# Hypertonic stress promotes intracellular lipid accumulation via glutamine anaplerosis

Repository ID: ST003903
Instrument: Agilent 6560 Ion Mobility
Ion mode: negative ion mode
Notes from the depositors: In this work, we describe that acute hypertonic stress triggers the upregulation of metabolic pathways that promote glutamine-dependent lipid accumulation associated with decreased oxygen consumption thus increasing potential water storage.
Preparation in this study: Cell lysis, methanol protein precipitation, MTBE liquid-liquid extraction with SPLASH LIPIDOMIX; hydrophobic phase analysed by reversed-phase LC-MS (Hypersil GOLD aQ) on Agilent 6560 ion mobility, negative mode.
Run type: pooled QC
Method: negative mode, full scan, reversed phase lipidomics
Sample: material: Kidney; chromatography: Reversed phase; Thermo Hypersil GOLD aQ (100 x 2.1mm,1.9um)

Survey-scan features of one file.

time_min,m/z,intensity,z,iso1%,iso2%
14.95,705.6761,1.7e5,1,49,15
14.95,763.7163,4.4e4,1,50,24
14.98,742.5747,3.9e4,1,61,-
15.00,710.6299,4.7e4,1,50,-
15.00,768.5906,4.2e4,1,55,-
15.00,803.7481,3.1e4,1,59,-
15.00,689.6796,2.6e4,1,55,-
15.01,684.6140,3.0e4,1,44,-
15.03,678.6044,8.4e4,1,51,15
15.03,645.5613,3.9e4,1,55,-
15.05,652.5884,6.7e4,1,41,-
15.06,744.5839,3.2e4,1,48,-
15.11,818.6282,2.6e6,1,48,13
15.11,792.6124,7.3e5,1,48,13
15.11,1592.2536,4.1e4,1,97,56
15.15,844.6441,8.8e5,1,51,15
15.15,870.6589,1.2e5,1,51,18
15.15,719.6905,3.6e4,1,48,-
15.15,650.6100,3.1e4,1,51,-
15.16,1657.3167,2.9e4,1,108,60
15.18,886.6527,3.5e5,1,57,17
15.18,1631.3014,7.7e4,1,108,62
15.20,857.6755,4.0e6,1,51,14
15.20,860.6408,7.1e5,1,53,16
15.20,925.6619,1.1e5,1,56,20
15.20,1670.3483,6.5e4,1,108,59
15.20,912.6650,5.3e4,1,57,22
15.20,1605.2851,4.7e4,1,107,58
15.20,835.6229,3.2e4,-,-,-
15.21,1673.3209,3.6e4,1,100,59
15.21,1175.8134,3.2e4,1,76,28
15.21,797.6520,3.1e4,1,51,-
15.23,1221.8188,1.1e5,1,71,30
15.23,1644.3325,8.0e4,1,106,59
15.25,831.6599,2.6e6,1,49,14
15.25,1618.3132,3.1e4,1,101,61
15.25,775.7509,2.9e4,1,54,-
15.25,848.6497,2.6e4,1,53,-
15.26,899.6465,7.9e4,1,56,17
15.28,808.6214,3.9e4,1,56,-
15.28,842.6696,3.7e4,-,-,-
15.28,883.6899,3.1e4,1,60,21
15.30,1569.2643,4.4e4,1,102,59
15.31,756.5917,1.2e6,1,45,-
15.31,782.6069,4.7e5,1,50,-
15.31,1543.2469,2.9e4,1,103,60
15.33,824.5819,3.8e4,1,49,-
15.35,692.6202,2.5e6,1,45,12
15.35,646.6141,4.8e4,1,54,-
15.38,666.6047,2.4e6,1,44,10
15.38,620.5988,5.6e4,1,54,-
15.38,791.7491,4.4e4,1,57,22
15.38,165.0192,3.9e4,-,-,-
15.38,1163.7492,2.8e4,-,-,-
15.38,683.5939,2.7e4,1,47,-
15.40,1018.7403,3.0e4,1,65,-
15.41,784.6217,3.4e5,1,52,15
15.41,817.6389,1.1e5,-,-,-
15.41,732.5905,5.1e4,1,43,67
15.43,758.6069,8.8e5,1,46,14
15.45,843.6558,1.5e5,-,-,-
15.45,787.7537,3.4e4,1,55,-
15.46,850.6317,4.6e4,1,51,-
15.53,826.6324,2.2e5,1,53,15
15.53,717.7123,1.1e5,1,53,-
15.58,856.6884,8.1e5,-,-,-
15.58,800.6172,4.0e5,1,51,15
15.58,924.6748,3.6e4,-,-,-
15.58,810.6811,3.3e4,1,61,-
15.61,860.6871,5.5e4,-,-,-
15.63,747.7227,9.1e4,1,50,18
15.63,770.6061,2.8e4,1,47,-
15.65,984.7408,2.7e4,1,68,-
15.66,712.6454,5.5e4,1,48,-
15.69,680.6197,1.9e5,1,49,12
15.74,871.6841,5.8e4,-,-,-
15.76,678.6407,3.6e4,1,53,-
15.79,845.6736,3.5e5,-,-,-
15.79,761.7366,2.6e4,1,52,-
15.81,1009.7469,2.7e4,1,71,-
15.88,810.6376,5.4e4,1,53,-
15.88,986.7569,3.7e4,1,66,-
15.91,784.6220,3.1e5,1,50,-
15.93,960.7414,6.0e4,1,62,23
15.93,720.6510,4.5e4,1,50,-
15.96,112.9854,1.2e5,-,-,-
15.98,694.6357,3.3e6,1,45,11
15.98,648.6297,5.9e4,1,53,-
15.98,762.6220,5.1e4,1,54,-
15.98,711.6254,4.3e4,1,47,-
15.98,684.6062,4.1e4,1,49,44
15.98,812.6518,2.8e4,1,50,-
16.01,833.7953,3.2e4,1,62,-
16.03,786.6373,1.9e5,1,50,16
16.03,898.6893,3.6e4,1,60,-
16.04,914.6829,1.6e5,1,56,17
16.04,885.7061,8.0e4,1,59,19
16.06,872.6748,3.2e5,1,55,17
16.09,859.6911,3.3e6,1,52,15
16.09,846.6601,7.8e5,1,53,15
16.09,888.6692,1.8e5,1,54,18
16.09,927.6775,1.3e5,1,54,18
16.09,1661.3485,3.0e4,1,104,54
16.11,1674.3788,5.3e4,1,111,60
16.11,1004.7673,3.9e4,1,67,-
16.14,759.7590,8.4e4,1,53,-
16.16,828.6482,2.3e5,1,53,16
16.19,820.6428,1.1e5,1,51,16
16.21,1011.7623,3.2e4,1,75,31
16.23,789.7690,5.2e4,1,64,28
16.23,1037.7784,2.7e4,1,70,-
16.24,708.6515,2.9e4,1,47,-
16.28,954.7520,6.1e4,1,65,20
16.28,980.7677,3.1e4,1,71,-
16.38,988.7724,3.0e4,1,67,-
16.57,938.7575,6.2e4,1,61,-
16.61,1039.7935,2.8e4,1,69,-
16.67,801.8059,4.6e4,1,57,25
16.74,982.7837,1.3e5,1,64,23
16.74,831.8156,3.0e4,1,60,32
17.20,1397.9469,7.0e4,1,82,-
17.20,1423.9613,3.6e4,-,-,-
17.20,843.8531,2.7e4,1,64,-
17.22,1371.9315,7.3e4,1,87,40
17.22,900.7052,2.7e4,1,55,-
17.25,916.7005,5.8e4,-,-,-
17.25,1424.9662,3.0e4,-,-,-
17.30,874.6902,9.3e4,1,56,17
17.30,917.7039,3.3e4,-,-,-
17.64,1399.9629,2.4e5,1,84,38
17.64,1425.9782,1.5e5,1,87,-
17.65,1451.9928,4.2e4,1,92,-
17.67,473.2820,4.6e4,1,30,-
17.75,1373.9461,3.7e4,1,83,39
17.93,248.9728,1.9e5,-,-,-
18.05,593.4088,3.5e4,-,-,-
18.15,473.2817,4.3e4,1,33,-
18.18,1427.9936,1.8e5,1,85,40
18.20,1454.0088,6.0e4,1,95,-
18.27,1401.9772,8.5e4,1,81,37
18.81,1456.0247,4.4e4,1,84,44
18.96,341.0048,2.6e4,-,-,-
19.00,1431.0140,3.5e4,1,47,-
19.08,1403.9935,4.4e4,1,84,41
19.76,1174.0352,2.8e4,1,96,53
20.49,291.0060,2.6e4,-,-,-
20.95,113.0607,2.7e4,-,-,-
22.70,596.5255,4.8e4,-,-,-
22.80,872.6370,2.8e4,1,54,17
22.81,844.6057,4.3e4,1,57,18
22.81,810.5262,3.2e4,1,52,-
22.81,816.5746,3.0e4,1,52,-
22.85,788.5439,2.5e5,1,47,13
22.85,158.9753,6.1e4,-,-,-
22.86,760.5126,4.2e4,-,-,-
22.91,666.5089,2.9e4,1,44,-
23.00,596.5254,2.8e4,1,43,-
23.33,130.9658,3.5e4,-,-,-
23.36,174.9555,3.5e4,-,-,-
23.48,180.9730,3.1e4,-,-,-
